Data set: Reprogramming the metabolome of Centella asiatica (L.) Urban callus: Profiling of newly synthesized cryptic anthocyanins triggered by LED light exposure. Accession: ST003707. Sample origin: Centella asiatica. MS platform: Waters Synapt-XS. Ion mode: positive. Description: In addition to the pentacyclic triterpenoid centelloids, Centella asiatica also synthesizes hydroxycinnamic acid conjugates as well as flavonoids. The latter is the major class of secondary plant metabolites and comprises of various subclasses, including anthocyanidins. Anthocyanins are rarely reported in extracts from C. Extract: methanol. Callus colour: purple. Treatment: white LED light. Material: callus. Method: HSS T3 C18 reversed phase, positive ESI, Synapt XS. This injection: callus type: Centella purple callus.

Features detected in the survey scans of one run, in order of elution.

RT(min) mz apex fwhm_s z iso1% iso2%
14.97 577.577 1.8e2 2 - - -
14.97 206.159 1.8e2 5 - - -
14.97 225.154 2.9e2 10 - - -
14.98 342.133 4.1e2 23 - - -
14.98 499.422 2.8e2 6 1 23 -
14.98 687.579 1.8e2 2 - - -
14.98 733.540 3.2e2 8 - - -
14.98 283.288 2.4e2 7 - - -
14.98 731.530 2.0e2 6 - - -
14.98 194.134 1.9e2 8 - - -
14.99 319.256 2.2e2 3 - - -
15.00 170.111 2.9e2 5 - - -
15.00 231.143 1.9e2 1 - - -
15.00 711.551 2.9e2 5 - - -
15.00 457.387 2.2e2 3 - - -
15.00 600.562 1.8e2 2 - - -
15.00 297.264 3.0e2 3 - - -
15.00 158.110 2.4e2 9 - - -
15.01 358.268 3.2e2 2 - - -
15.01 224.149 2.4e2 5 - - -
15.01 158.167 1.8e2 2 - - -
15.01 385.232 1.8e2 2 - - -
15.01 281.272 3.0e2 7 - - -
15.01 319.245 2.5e2 4 - - -
15.01 360.276 2.1e2 3 - - -
15.01 733.546 3.2e2 4 - - -
15.01 711.538 1.8e2 3 1 52 -
15.02 577.555 2.4e2 2 - - -
15.02 277.203 3.9e2 3 - - -
15.02 297.268 2.5e2 5 - - -
15.02 457.379 2.3e2 3 - - -
15.02 687.578 1.9e2 2 - - -
15.03 705.590 1.8e2 3 - - -
15.03 262.164 2.6e2 2 - - -
15.03 522.403 3.6e2 4 1 43 -
15.03 229.164 3.2e2 1 - - -
15.03 687.547 2.8e2 3 - - -
15.03 269.234 2.2e2 3 - - -
15.03 341.119 1.8e2 2 - - -
15.04 710.543 3.3e2 8 - - -
15.04 711.567 2.3e2 4 - - -
15.04 731.536 2.2e2 5 - - -
15.04 600.565 2.1e2 1 - - -
15.05 710.558 2.9e2 2 - - -
15.05 158.168 2.0e2 3 - - -
15.05 281.269 2.4e2 3 - - -
15.05 337.266 1.9e2 3 - - -
15.06 242.309 2.6e2 2 - - -
15.06 704.609 1.9e2 1 - - -
15.07 313.262 5.7e2 2 1 30 -
15.07 599.556 3.3e2 5 1 53 -
15.07 499.411 2.4e2 2 - - -
15.07 735.567 1.9e2 4 - - -
15.07 577.553 1.8e2 3 - - -
15.07 360.277 1.8e2 5 - - -
15.07 599.563 3.5e2 2 - - -
15.07 599.540 3.2e2 3 - - -
15.07 225.158 2.3e2 3 - - -
15.07 280.122 2.0e2 2 - - -
15.08 280.121 3.3e2 13 - - -
15.08 207.145 2.6e2 12 - - -
15.08 242.306 3.4e2 15 - - -
15.08 319.255 2.2e2 2 - - -
15.08 301.096 2.1e2 3 - - -
15.08 317.237 1.9e2 2 - - -
15.08 283.287 2.8e2 8 - - -
15.08 199.197 1.9e2 1 - - -
15.09 335.245 2.3e2 7 - - -
15.09 436.394 1.9e2 4 - - -
15.09 711.557 3.1e2 2 - - -
15.09 704.575 3.0e2 8 - - -
15.09 281.276 2.2e2 2 - - -
15.10 599.575 2.6e2 2 - - -
15.10 280.126 2.2e2 1 - - -
15.11 225.155 2.8e2 5 - - -
15.11 267.293 2.4e2 12 - - -
15.11 600.568 2.3e2 3 - - -
15.11 337.261 2.0e2 6 - - -
15.11 289.204 1.9e2 6 - - -
15.12 335.242 2.4e2 1 - - -
15.12 206.159 2.0e2 6 - - -
15.12 457.384 1.8e2 1 - - -
15.12 199.199 3.3e2 7 - - -
15.12 225.158 2.4e2 1 - - -
15.12 360.270 2.0e2 4 - - -
15.13 704.585 3.7e2 13 - - -
15.13 601.567 2.4e2 6 - - -
15.13 297.267 2.3e2 4 - - -
15.13 705.576 1.9e2 2 - - -
15.13 355.312 2.1e2 2 - - -
15.14 687.561 2.9e2 14 - - -
15.14 301.093 2.2e2 2 - - -
15.14 499.423 2.1e2 2 - - -
15.15 242.305 4.1e2 11 - - -
15.15 267.289 2.3e2 2 - - -
15.15 731.548 1.8e2 2 - - -
15.16 355.252 4.4e2 2 - - -
15.16 280.122 3.5e2 3 - - -
15.16 427.365 2.8e2 2 - - -
15.16 396.281 2.6e2 3 - - -
